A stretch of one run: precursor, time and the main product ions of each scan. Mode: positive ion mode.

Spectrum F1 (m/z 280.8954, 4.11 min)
266.9750/999  72.9930/658  90.9960/645  264.8640/361  150.9350/284  148.9760/197  234.9850/189  56.9680/158  134.9471/149  149.9480/147  123.1340/139  84.9880/128  207.1191/120  83.0700/116  225.0790/115  193.1240/108  125.9620/95  262.9830/90

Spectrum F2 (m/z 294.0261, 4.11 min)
164.0650/999  101.0571/463  171.0700/282  161.0430/279  156.9290/273  221.0361/194  203.2550/167  57.0390/149  238.1381/133  86.9821/132  102.0540/117  123.0580/110  84.9290/87  236.0441/84  182.0100/84  276.1571/81  215.0060/76  225.7881/72

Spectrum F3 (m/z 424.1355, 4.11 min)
98.9410/999  351.9990/102  406.2980/62  282.8591/59  157.0170/53  396.2470/50  101.9640/44  328.1201/43  129.1641/41  101.1080/40  300.6750/40  278.0981/40  258.0911/35  198.2251/33  255.0680/33  234.0630/33  179.0920/31  115.1460/31

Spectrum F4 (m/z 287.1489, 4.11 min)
98.9520/999  69.0431/731  111.0331/473  161.9620/357  269.0760/213  124.9961/196  117.0150/191  81.0990/189  213.0271/176  56.9470/169  215.1491/145  64.9930/143  217.9861/142  174.9891/139  162.9981/129  63.0110/128  97.0600/108  223.0891/108

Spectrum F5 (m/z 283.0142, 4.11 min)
142.0130/999  88.1190/373  54.9571/105

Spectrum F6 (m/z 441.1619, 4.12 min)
335.2120/999  102.1070/699  99.0001/596  215.8540/416  216.1901/372  184.0300/232  392.2440/217  285.2910/213  100.0200/183  352.9410/183  216.8871/174  59.0481/156  284.7350/154  124.0991/130  234.1590/126  324.1460/115  81.0510/115  116.9750/113

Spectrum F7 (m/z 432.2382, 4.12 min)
119.0041/999  134.9910/352  362.0301/119  129.0610/99  413.9980/87  68.9000/56  146.9780/41  330.1701/39  91.0240/39  167.8310/39  111.0591/37  219.0221/32  415.2471/31  211.0620/29  281.0511/27  283.8790/25  360.9770/25  176.1330/24

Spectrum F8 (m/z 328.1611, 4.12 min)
239.0240/999  221.0571/779  225.0570/531  98.9311/358  73.0350/107  230.0670/88  91.0941/86  233.8890/84  56.9340/80  251.9691/69  123.1100/64  143.1680/59  227.0620/55  310.2890/46  202.1760/44  83.0341/40  153.9121/38  215.1570/38

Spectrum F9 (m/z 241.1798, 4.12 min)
57.0221/999  97.0220/497  69.0890/448  85.1020/411  54.9900/401  105.0000/379  90.9690/360  95.0400/344  167.1170/337  71.0250/313  109.0780/279  162.9500/273  121.1020/269  185.0650/261  197.0410/244  135.0270/238  81.0290/235  123.0490/198

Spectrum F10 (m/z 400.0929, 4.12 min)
199.0730/999  88.0661/798  143.1191/535  215.0850/518  259.0610/483  56.9990/426  70.9150/403  258.7440/395  54.9430/329  85.0490/317  212.9140/309  278.0990/302  86.0180/295  214.1150/278  376.6950/272  329.2980/269  235.2090/260  315.0830/255

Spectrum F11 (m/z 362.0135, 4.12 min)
90.9230/999  334.1591/209  225.8521/174  128.9040/157  265.8951/149  294.1841/139  108.9621/139  135.1780/138  220.8590/126  344.2130/117  201.1061/107  173.2001/100  221.2161/98  316.0300/91  232.1030/90  330.1180/90  325.7591/83  221.9001/82

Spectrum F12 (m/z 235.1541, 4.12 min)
56.9631/999  179.0070/893  123.0350/102  102.1260/66  175.1540/63  101.0310/55  217.1850/44  109.0610/43  94.9861/42  68.9390/33  174.0291/29  218.2710/29  119.0210/29  219.0830/27  121.0540/26  82.9370/24  84.8990/24  105.0370/24

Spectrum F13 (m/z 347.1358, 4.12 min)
347.1310/999  108.0400/636  81.0960/173  287.1520/156  252.9950/101  161.1200/100  328.9680/98  278.9820/87  57.0010/85  231.1420/81  301.2110/80  224.0301/79  240.1260/72  90.8880/71  199.0721/70  70.9551/68  177.2080/68  121.1290/67

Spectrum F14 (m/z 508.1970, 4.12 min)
225.9991/999  226.9640/961  90.9150/857  424.1650/621  101.9980/577  337.6811/567  422.1700/554  235.8520/531  372.1350/493  407.9360/476  197.2330/470  210.8851/463  111.0790/463  107.9050/430  419.0720/424  317.7470/396  189.8421/378  244.1340/377

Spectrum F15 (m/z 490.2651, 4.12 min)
490.2680/999  99.0570/634  290.0150/286  302.9751/252  348.8011/205  177.1521/199  72.9461/196  420.1170/181  245.0421/171  242.0391/169  91.0311/159  418.3260/153  213.1130/146  386.4241/141  444.3681/135  196.2420/128  167.9490/117  352.0470/113

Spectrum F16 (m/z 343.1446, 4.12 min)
163.0531/999  91.0491/771  72.9641/704  104.9971/660  125.0610/447  327.0070/428  143.0891/354  219.9260/299  325.0730/205  102.0640/153  202.8860/147  73.9680/144  74.9440/139  282.9801/127  202.0991/126  99.0421/123  80.9800/110  115.0261/105

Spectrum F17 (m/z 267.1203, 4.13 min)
84.9761/999  244.0890/754  57.0080/575  226.0540/453  249.0831/428  99.0350/411  95.0580/386  109.0980/263  83.0041/258  123.1310/212  133.0960/210  104.9941/202  149.1000/188  208.9921/185  179.0840/180  69.0200/179  71.0640/171  151.0590/165

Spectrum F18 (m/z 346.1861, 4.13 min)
107.9700/999  246.2160/931  122.9790/289  98.8940/281  274.1741/228  199.1971/228  87.0971/217  154.9681/189  206.0250/184  129.0610/180  198.1620/158  84.9230/143  171.1400/141  329.2031/128  277.9690/118  125.1450/118  227.2011/114  215.0800/111

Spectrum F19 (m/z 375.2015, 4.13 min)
91.0021/999  99.0690/769  357.3491/640  287.0570/343  238.8101/341  190.9920/335  307.1190/311  269.8411/306  314.9741/304  108.0560/297  213.9421/248  123.1240/222  214.8911/219  289.2800/205  109.0221/192  56.9250/186  83.0200/185  288.9780/174

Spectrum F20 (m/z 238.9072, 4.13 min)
221.0750/999  91.0310/639  105.0291/324  72.9640/296  44.9231/270  123.0401/270  89.0240/236  133.0150/124  58.9280/118  56.9490/104  95.0830/103  160.9910/96  193.1180/93  69.0150/89  119.0250/85  81.0561/81  137.0950/78  165.0661/77

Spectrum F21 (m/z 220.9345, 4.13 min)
91.0270/999  73.0161/931  95.0940/185  105.0140/66  143.0020/64  161.0310/63  137.0360/54  179.1720/50  56.9840/49  74.9510/37  123.0240/37  206.9671/36  133.1270/33  58.0121/31  175.0530/29  77.1021/29  109.0930/29  92.9920/28

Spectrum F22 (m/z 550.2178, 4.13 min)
238.9521/999  240.9820/735  222.0990/730  221.0351/661  240.0880/590  372.2430/581  301.0201/523  242.0250/512  298.1390/501  297.0950/489  224.8881/474  226.0580/465  299.0101/407  222.9580/398  300.0630/377  296.1670/302  227.1250/296  224.0010/292

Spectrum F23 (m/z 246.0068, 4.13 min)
115.0640/999  69.0281/374  161.8870/155  111.1040/151  99.0130/126  97.0670/95  72.9490/95  54.9111/94  109.0400/93  147.0450/83  211.0961/77  193.1751/72  169.0210/71  204.9480/66  100.1150/63  123.0600/63  200.1121/59  85.0450/57

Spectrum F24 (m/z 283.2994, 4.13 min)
142.0840/999  88.0640/380  54.9680/102

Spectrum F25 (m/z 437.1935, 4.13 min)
437.1950/999  98.9260/147  301.0630/107  220.7730/55  393.3460/49  419.2410/46  90.9601/45  284.7130/34  209.9461/31  83.0491/29  287.3510/28  377.1860/27  401.1320/26  193.1031/24  268.1150/24  202.1460/24  383.0960/23  177.1310/23

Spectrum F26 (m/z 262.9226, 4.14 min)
64.9100/999  245.0070/441  216.9500/293  219.0310/286  95.0690/269  91.0330/225  161.0501/218  149.0810/214  57.0220/194  207.1640/156  101.0751/155  135.0560/152  163.0620/148  119.0710/144  123.0710/141  121.0290/136  125.0921/130  162.1101/128

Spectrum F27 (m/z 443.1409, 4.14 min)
203.1411/999  185.0600/265  139.1420/157  71.0460/131  56.9980/72  240.0580/57  121.1110/49  239.1190/43  222.1220/38  221.0400/35  315.2420/33  149.0631/32  166.9950/29

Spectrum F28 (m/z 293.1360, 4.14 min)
101.0960/999  123.0220/302  202.1600/229  149.0220/140  102.0840/135  81.0860/132  58.9230/122  57.0111/110  94.9940/103  57.9120/96  209.1890/93  169.0010/92  192.9671/84  233.0940/82  85.0601/81  136.9641/79  243.0110/74  247.2241/74

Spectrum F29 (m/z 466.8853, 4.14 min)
263.1340/999  262.7870/948  194.8740/438  348.8621/367  330.6510/269  330.9960/246  90.9230/237  361.9480/198  195.2121/169  285.0601/150  411.1711/135  399.9151/129  399.3031/121  283.0630/106  380.9410/104  220.8470/101  132.9791/81  346.8810/80

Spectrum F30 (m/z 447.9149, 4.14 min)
361.9531/999  99.0100/766  209.0330/673  320.8340/352  210.9330/350  430.9850/349  90.9440/344  149.0101/335  75.0460/322  149.8861/307  72.9630/300  226.9750/226  224.1000/215  311.9920/212  284.7381/192  321.3600/184  210.2241/183  361.0560/152

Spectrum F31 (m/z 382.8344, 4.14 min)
241.8550/999  246.8910/539  264.7830/345  260.0770/329  242.1961/302  126.0501/282  184.8231/279  215.9570/260  90.9370/203  327.0471/149  247.2860/114  314.2300/105  162.9160/103  247.7190/103  129.0171/98  315.3841/97  241.0250/94  315.0470/90

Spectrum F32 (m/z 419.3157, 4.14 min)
171.1541/999  172.0880/719  56.9760/214  321.0050/199  149.9550/162  85.9630/132  150.9771/126  85.0481/101  72.0720/99  362.8170/89  276.9081/74  123.0570/71  261.0231/68  114.1511/66  352.9651/64  305.2370/63  147.0670/60  403.3640/59

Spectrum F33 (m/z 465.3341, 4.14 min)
57.0161/999  184.1891/819  260.8150/815  269.0891/722  421.4051/721  411.4130/720  449.4710/710  385.2501/690  449.1320/687  171.0760/538  278.3200/493  125.9770/440  346.9160/437  102.0491/425  221.1330/401  380.2970/398  181.0411/397  437.3180/393

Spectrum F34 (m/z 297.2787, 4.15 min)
227.0430/999  224.9710/346  56.9551/237  283.0250/222  73.0150/220  90.9930/213  54.9121/202  281.0660/190  225.9160/190  81.0900/185  69.0881/129  97.1220/123  71.0881/114  74.9820/103  92.9721/93  94.9960/89  83.0701/78  279.0060/62

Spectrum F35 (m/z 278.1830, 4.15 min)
59.8900/999  236.1410/527  57.0090/205  100.9830/152  218.2300/136  260.1430/130  219.0471/94  162.1950/94  57.9860/94  222.2461/93  183.9680/91  156.9241/89  238.9641/83  260.8871/83  95.0481/62  166.1480/61  258.2660/61  119.0320/59

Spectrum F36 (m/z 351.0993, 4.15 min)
99.0820/999  100.0691/393  147.0560/251  80.9340/206  100.8531/187  91.0320/186  144.9771/184  69.0550/158  246.1600/155  180.9830/153  303.0570/140  230.0490/138  102.0471/137  121.0321/130  247.0371/128  292.9560/124  95.1330/122  193.0681/118

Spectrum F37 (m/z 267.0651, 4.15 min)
84.9501/999  244.0110/782  249.1390/367  56.9610/325  95.1200/321  226.0700/299  98.9691/295  148.9910/267  109.1270/221  123.0860/186  93.0740/164  121.0830/138  69.0471/137  70.9451/128  211.0670/124  164.9071/116  225.1100/108  151.1240/105

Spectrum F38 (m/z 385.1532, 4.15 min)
227.0170/999  241.0710/595  225.0620/554  223.1400/361  301.0481/312  225.9901/287  90.9871/268  148.9980/260  239.0760/213  229.0220/197  297.0330/194  151.0550/191  167.0211/183  239.9761/182  245.9680/159  299.0720/148  298.0861/146  221.0451/141

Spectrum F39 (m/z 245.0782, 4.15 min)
221.9550/999  54.9481/764  83.0380/718  162.9190/702  84.1020/695  144.9861/654  204.0860/574  217.0531/468  99.0330/464  160.9810/407  56.9690/368  85.0650/299  227.0961/242  189.0421/204  114.0000/186  203.0790/166  199.2460/147  73.0640/143

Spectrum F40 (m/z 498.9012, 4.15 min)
226.9540/999  158.8520/549  294.9171/231  362.7990/226  90.9230/200  363.2160/146  413.0161/131  430.8670/115  380.8080/79  216.0691/75  470.7370/69  439.6940/67  394.0950/65  431.2851/61  422.6630/58  327.1820/50  332.9140/50  316.7590/47

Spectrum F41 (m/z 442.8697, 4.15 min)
238.9391/999  221.0531/714  148.9660/318  91.0001/292  167.0010/253  299.2390/178  298.8790/167  354.9930/100  73.0280/86  158.9021/80  281.1111/72  334.7350/57  216.1540/54  102.1060/47  170.9890/45  374.7180/45  234.2240/44  304.7850/43

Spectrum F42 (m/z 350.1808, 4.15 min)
146.9761/999  171.0550/894  202.0721/648  332.2510/584  208.9911/581  215.8431/445  99.0140/361  57.0150/353  123.0451/346  140.9521/321  143.0280/313  133.0700/265  112.9440/227  95.1140/212  243.0900/208  164.0981/185  142.0021/183  160.9360/182

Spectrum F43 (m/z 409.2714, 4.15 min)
229.0641/999  271.0390/652  349.0850/258  100.9021/257  56.9341/221  59.0031/217  273.0030/201  288.9951/179  174.9860/160  341.1870/151  327.2160/151  363.4340/145  84.9580/144  167.0030/142  353.1480/128  226.8241/124  246.8791/112  291.1820/111

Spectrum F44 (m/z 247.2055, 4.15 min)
224.1040/999  218.9990/316  229.0420/310  95.0461/231  58.9670/224  109.0140/205  175.1190/180  189.2030/176  173.0431/173  100.0600/164  148.8900/160  135.0541/158  177.1501/155  68.9660/150  144.8820/148  56.8990/146  200.9870/145  205.0771/141

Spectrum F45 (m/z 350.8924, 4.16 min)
90.9730/999  228.0421/733  101.1000/650  333.0580/325  227.1680/296  80.9551/255  123.0660/252  202.1910/232  58.9771/215  273.1900/209  216.1371/191  205.2301/180  277.0261/152  282.9430/151  105.0771/150  314.9720/144  136.9630/135  253.2050/130

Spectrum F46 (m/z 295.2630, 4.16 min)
225.0231/999  91.0301/219  72.9700/198  227.0350/145  56.9961/75  277.2130/27  123.0201/23

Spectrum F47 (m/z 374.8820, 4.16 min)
90.9361/999  99.0711/236  238.9830/131  357.1190/117  93.0680/114  158.9831/102  170.9171/102  123.0990/97  301.6750/87  289.1181/83  339.1041/82  307.0180/78  346.9441/76  311.9860/75  313.0400/70  359.3060/68  339.8970/67  250.0560/65

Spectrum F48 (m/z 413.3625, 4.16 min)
313.1380/999  71.0550/951  188.8820/914  100.9011/812  115.0351/778  129.1550/701  301.0360/668  57.0870/656  202.1891/606  301.3490/517  284.2070/483  95.0611/452  110.9720/420  157.0320/417  121.0680/370  213.1620/350  83.0541/316  84.0180/306

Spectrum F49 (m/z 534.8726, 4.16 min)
262.7900/999  330.8871/599  398.8690/334  220.9380/287  239.0730/275  263.1711/261  240.9371/236  225.0240/173  194.9530/113  467.0370/106  166.8590/84  148.9641/81  297.0630/77  287.0150/68  406.9960/68  370.0730/67  90.9350/59  422.9390/57

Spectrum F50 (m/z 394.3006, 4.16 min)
151.1130/999  354.7940/794  122.9630/736  377.3440/678  143.1260/675  278.1360/592  252.7931/563  253.2800/524  233.9920/516  351.3770/491  177.2030/425  370.7880/403  311.3190/375  375.8130/367  359.1930/361  120.9170/346  389.8780/344  294.1660/337

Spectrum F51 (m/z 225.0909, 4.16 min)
54.9180/999  83.0480/439  73.0330/200  90.9330/118  209.0881/95  84.9210/90  123.1080/42  109.0770/36  56.9610/30  121.1190/27  95.0051/24  106.9810/21

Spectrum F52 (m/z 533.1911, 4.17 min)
238.9950/999  225.0820/694  221.0840/628  222.1231/544  299.0040/431  239.9670/421  226.0010/342  240.2790/278  149.0390/272  300.1630/223  168.0050/207  166.9530/170  73.0020/168  228.0111/153  299.8100/150  294.9810/146  91.0560/131  295.9601/130

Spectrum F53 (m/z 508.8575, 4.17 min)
304.8430/999  91.0090/640  236.9191/480  372.7681/407  390.7731/260  440.8880/248  288.8010/237  305.1810/198  445.0901/184  220.9361/158  159.0300/155  226.9560/150  320.2440/129  272.2360/126  306.9680/123  380.7280/106  303.0471/98  114.0830/95

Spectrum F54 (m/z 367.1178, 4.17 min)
243.9711/999  225.9680/467  84.9360/124  58.9530/47  243.2300/36  262.0760/25  349.1610/23  91.1131/21

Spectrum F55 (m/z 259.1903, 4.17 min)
129.0420/999  159.0080/713  57.0271/648  215.0220/615  185.0360/578  213.1410/506  157.0420/446  167.0030/441  99.1151/321  70.9820/297  203.0071/271  80.9911/267  110.9760/263  123.0841/251  107.0211/234  58.0180/229  83.0350/224  130.0371/215

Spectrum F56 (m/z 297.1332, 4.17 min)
227.0511/999  225.0600/453  91.0500/270  283.0121/257  56.9211/248  54.9511/244  72.9660/215  81.0651/205  228.8990/161  281.1130/134  225.9710/124  97.0350/117  93.0050/106  69.0500/105  111.1140/102  71.0590/101  84.9230/91  121.1541/69

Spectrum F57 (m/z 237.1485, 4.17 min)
59.0040/999  95.0370/834  220.0140/752  149.1520/508  179.0140/506  92.9660/500  219.0720/472  136.9740/444  56.9371/430  135.0440/367  177.0160/351  105.1290/342  121.0291/336  133.1160/328  109.1240/293  141.0181/291  191.1410/288  107.0570/280

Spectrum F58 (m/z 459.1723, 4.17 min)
299.9470/999  148.9640/841  239.0390/794  225.2120/690  299.0940/651  224.8681/526  240.1850/522  222.1650/503  166.9410/486  220.9710/442  226.1830/438  73.0280/435  225.8810/389  295.9641/387  227.0590/343  239.8770/334  168.0800/332  150.0501/310

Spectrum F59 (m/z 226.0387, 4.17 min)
54.9370/999  83.0400/568  72.9700/204  90.9441/152  209.1200/95  84.8801/90  123.0630/51  56.9790/42  121.1130/40  109.1450/40  68.9851/35  107.1080/33  95.0600/33  81.0450/29  97.0751/26  125.0351/20

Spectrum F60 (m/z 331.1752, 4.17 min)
98.9150/999  108.0940/517  194.9190/115  262.8531/111  64.9491/100  91.0600/93  92.0340/86  228.9981/76  81.1010/67  54.9470/66  123.1041/65  174.9640/61  270.8140/56  161.1511/51  312.9600/51  149.8971/48  240.8591/48  176.9681/45

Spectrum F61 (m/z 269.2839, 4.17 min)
99.0321/999  54.8911/304  56.9191/60  69.0600/51  81.1071/50  83.0921/41  111.0260/31  96.9660/26  109.1120/26  123.0171/24  107.0470/22

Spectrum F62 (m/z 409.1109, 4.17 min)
409.1060/999  229.0771/854  270.9810/528  272.9931/382  391.2731/198  111.0110/180  358.6710/170  90.9720/169  303.2970/144  290.3130/140  347.0010/133  373.2610/132  262.7370/126  284.9401/126  101.0960/124  278.7430/106  122.9541/100  295.1230/96

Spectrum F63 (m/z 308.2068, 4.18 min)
101.0750/999  58.9350/476  56.9440/460  90.9261/453  97.0721/171  122.0181/147  214.0111/144  133.0691/106  73.0811/99  171.1720/97  117.1340/97  163.8060/89  261.7930/87  248.8470/86  98.9790/84  230.2001/80  110.1231/79  264.1630/68

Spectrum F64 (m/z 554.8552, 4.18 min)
350.8330/999  418.8460/639  282.8980/453  220.9941/344  289.0770/279  90.9490/219  486.6951/160  454.7620/143  487.1260/124  288.6820/121  299.1870/119  372.3380/112  356.0090/110  504.9120/91  508.9350/88  520.7340/77  197.0821/74  224.0780/62

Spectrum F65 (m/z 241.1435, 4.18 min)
56.9660/999  55.0011/820  83.1120/682  69.0481/525  97.0820/500  213.0870/463  197.0570/409  199.1151/389  105.0281/363  222.9431/362  111.0360/349  185.0171/330  85.0400/322  114.0841/291  95.0190/276  91.0251/272  109.1420/268  149.1031/251

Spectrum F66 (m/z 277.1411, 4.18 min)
235.2420/999  156.9861/537  158.9710/319  221.1411/272  259.2401/191  171.1890/188  161.0900/177  177.0121/143  203.0671/138  175.1160/137  129.0251/137  179.0701/129  56.9960/127  217.0901/123  132.9940/120  183.2050/117  121.1320/112  173.1341/109

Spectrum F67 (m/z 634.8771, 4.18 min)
226.9730/999  158.8860/205  362.7320/198  498.7641/105  431.0311/103  499.1100/89  294.9920/76  363.1710/74  578.0680/71  90.9440/70  448.7511/56  482.7650/55  576.1720/52  275.0240/48  85.9390/43  551.9990/39  350.9420/35  360.7040/32

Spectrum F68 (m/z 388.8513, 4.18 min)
184.8891/999  252.9220/666  227.0270/221  371.3000/180  298.9611/145  167.0690/138  228.9951/129  268.9320/126  65.0250/121  90.9641/111  241.0131/104  292.8420/98  280.8670/88  224.8071/88  213.0700/87  149.0570/85  208.7740/84  183.9350/83

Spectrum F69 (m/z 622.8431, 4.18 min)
351.0390/999  418.8101/521  288.9170/495  419.1630/183  486.8381/167  292.6860/134  436.8060/127  509.3970/119  505.3330/102  577.2550/94  362.9170/94  299.0780/93  91.0731/83  282.8300/82  201.0001/81  554.9620/77  217.2570/76  338.9370/71

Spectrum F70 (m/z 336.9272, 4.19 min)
200.8310/999  58.9850/972  81.1030/673  86.9360/517  291.0911/490  215.1310/343  197.0101/321  303.9280/319  245.9841/297  203.9900/290  312.7220/287  236.9481/274  133.0621/259  126.8730/254  85.1160/248  57.0180/222  238.9550/221  54.9851/220

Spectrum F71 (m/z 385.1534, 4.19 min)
128.9890/999  111.0690/691  147.0740/633  355.1480/363  101.1120/320  226.0650/259  70.9791/227  56.9920/162  285.0350/147  228.0620/129  73.0110/104  227.0960/97  247.1541/96  91.1130/90  242.0040/90  150.0390/81  226.7570/76  300.2460/55

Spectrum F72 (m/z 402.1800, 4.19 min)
99.0930/999  296.0700/869  224.9901/798  225.9770/763  240.0950/690  222.1160/534  239.1090/498  100.0080/395  300.0490/343  171.1631/309  314.0561/259  221.2070/234  167.9631/222  148.9281/213  226.8970/206  295.1490/201  228.0350/196  167.0400/195

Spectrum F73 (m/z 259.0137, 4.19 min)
159.0870/999  110.9750/897  101.0481/892  214.9931/747  129.0960/682  175.2000/648  212.8801/559  184.9890/514  167.0640/502  70.9970/490  99.1040/482  122.9740/448  56.9580/431  86.1110/431  156.9300/387  189.1511/328  82.9430/310  149.1221/279

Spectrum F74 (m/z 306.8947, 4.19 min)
90.8850/999  121.0750/881  170.9981/198  212.8470/173  109.1051/167  99.0050/159  289.1710/156  149.0280/141  80.9890/130  213.1600/124  123.0560/89  96.8670/78  162.9331/75  83.0110/75  107.0621/74  161.1290/67  144.0530/66  111.0420/63

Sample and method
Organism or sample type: Homo sapiens
Acquired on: Orbitrap Eclipse
Method: MS/MS in quadrupole linear ion trap
Material: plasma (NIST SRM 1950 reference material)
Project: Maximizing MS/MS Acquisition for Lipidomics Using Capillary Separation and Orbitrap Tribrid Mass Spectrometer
